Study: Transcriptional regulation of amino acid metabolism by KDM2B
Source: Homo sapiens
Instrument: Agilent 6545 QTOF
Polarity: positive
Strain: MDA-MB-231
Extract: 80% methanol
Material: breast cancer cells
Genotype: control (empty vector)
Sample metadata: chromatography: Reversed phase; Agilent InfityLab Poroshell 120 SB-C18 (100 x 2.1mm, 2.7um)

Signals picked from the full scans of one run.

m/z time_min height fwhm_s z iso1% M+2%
295.129 4.23 1.0e6 4 1 16 -
134.996 4.23 8.4e5 267 - - -
311.123 4.24 2.4e5 5 - - -
227.102 4.28 3.6e5 4 - - -
288.195 4.28 3.2e5 268 - - -
192.086 4.28 2.1e5 4 - - -
251.077 4.28 1.9e5 4 - - -
283.122 4.28 1.6e5 6 - - -
261.144 4.29 4.8e5 4 - - -
160.096 4.29 3.8e5 5 - - -
189.123 4.29 1.9e5 5 - - -
203.138 4.30 1.8e5 4 - - -
188.091 4.30 1.7e5 3 - - -
247.128 4.31 1.3e6 4 - - -
439.182 4.31 6.9e5 4 1 25 -
491.143 4.34 7.1e5 4 1 22 -
333.192 4.34 1.8e5 4 - - -
263.069 4.38 3.6e5 6 - - -
357.110 4.38 1.8e5 4 1 17 -
345.111 4.40 4.2e5 4 1 15 -
464.764 4.40 2.7e5 4 2 51 -
354.078 4.40 2.4e5 4 1 13 14
260.160 4.41 1.1e6 4 1 11 -
434.122 4.42 1.3e6 4 1 20 4
483.120 4.42 6.3e5 4 1 19 9
449.223 4.42 3.2e5 4 1 20 -
204.086 4.43 3.8e5 4 - - -
352.694 4.46 6.3e5 4 2 32 -
223.107 4.48 5.3e5 4 - - -
669.186 4.48 2.0e5 4 1 23 -
158.081 4.49 1.9e5 6 - - -
422.248 4.50 5.2e5 3 1 21 -
238.106 4.50 4.8e5 3 - - -
345.110 4.50 2.4e5 4 - - -
439.228 4.52 4.8e5 3 1 19 -
305.055 4.52 3.6e5 4 - - -
518.268 4.52 3.4e5 3 1 23 -
309.005 4.52 3.2e5 5 - - -
258.073 4.52 2.9e5 5 - - -
333.165 4.52 2.8e5 4 - - -
335.197 4.52 2.7e5 3 - - -
472.213 4.52 2.4e5 3 - - -
477.175 4.52 2.4e5 3 - - -
276.074 4.52 1.9e5 4 - - -
484.286 4.52 1.8e5 3 - - -
517.272 4.52 1.7e5 3 - - -
317.038 4.52 1.6e5 4 - - -
247.101 4.53 1.6e6 4 2 24 -
493.196 4.53 1.3e6 4 1 27 20
184.096 4.53 1.2e6 4 - - -
492.138 4.53 1.1e6 3 - - -
320.043 4.53 7.8e5 5 1 11 39
245.117 4.53 6.8e5 6 - - -
447.214 4.53 4.8e5 3 1 26 -
307.186 4.53 4.2e5 5 - - -
304.069 4.53 4.1e5 5 - - -
473.209 4.53 3.9e5 3 1 28 -
98.023 4.53 2.9e5 4 - - -
367.187 4.53 2.5e5 6 1 14 -
328.086 4.53 2.1e5 4 - - -
469.195 4.53 1.8e5 3 - - -
492.271 4.53 1.6e5 3 - - -
290.175 4.54 8.0e5 7 - - -
346.160 4.55 3.0e5 4 - - -
189.123 4.59 1.3e6 4 - - -
254.159 4.59 2.2e5 4 - - -
209.102 4.59 2.1e5 5 - - -
133.079 4.62 1.4e6 309 - - -
273.638 4.62 1.7e5 5 - - -
240.180 4.65 6.4e5 4 - - -
212.149 4.65 5.3e5 4 - - -
302.196 4.65 4.4e5 4 1 12 -
152.128 4.66 1.2e6 5 - - -
243.133 4.66 1.1e6 5 1 11 -
180.159 4.66 7.8e5 5 - - -
135.101 4.66 6.8e5 3 - - -
224.166 4.66 2.1e5 3 - - -
119.085 4.67 4.1e5 542 - - -
247.603 4.68 5.0e5 5 - - -
449.223 4.68 3.4e5 4 1 20 -
158.096 4.68 2.5e5 39 - - -
243.649 4.69 1.8e5 4 - - -
419.315 4.71 1.1e6 624 - - -
222.112 4.71 9.9e5 5 1 15 -
359.103 4.71 1.6e5 4 - - -
117.102 4.72 5.5e5 205 - - -
120.065 4.72 3.0e5 69 - - -
433.331 4.72 2.2e5 295 - - -
382.196 4.73 7.3e5 4 1 19 3
194.007 4.73 2.7e5 51 - - -
111.044 4.74 1.0e6 5 - - -
129.054 4.74 4.1e5 6 - - -
235.169 4.74 1.8e5 53 - - -
361.105 4.74 1.7e5 4 - - -
295.077 4.77 3.2e5 4 1 12 -
366.165 4.77 2.0e5 5 - - -
274.175 4.80 2.1e5 4 - - -
208.063 4.82 5.0e5 5 - - -
417.216 4.82 1.8e5 4 2 41 -
146.117 4.84 1.3e6 6 - - -
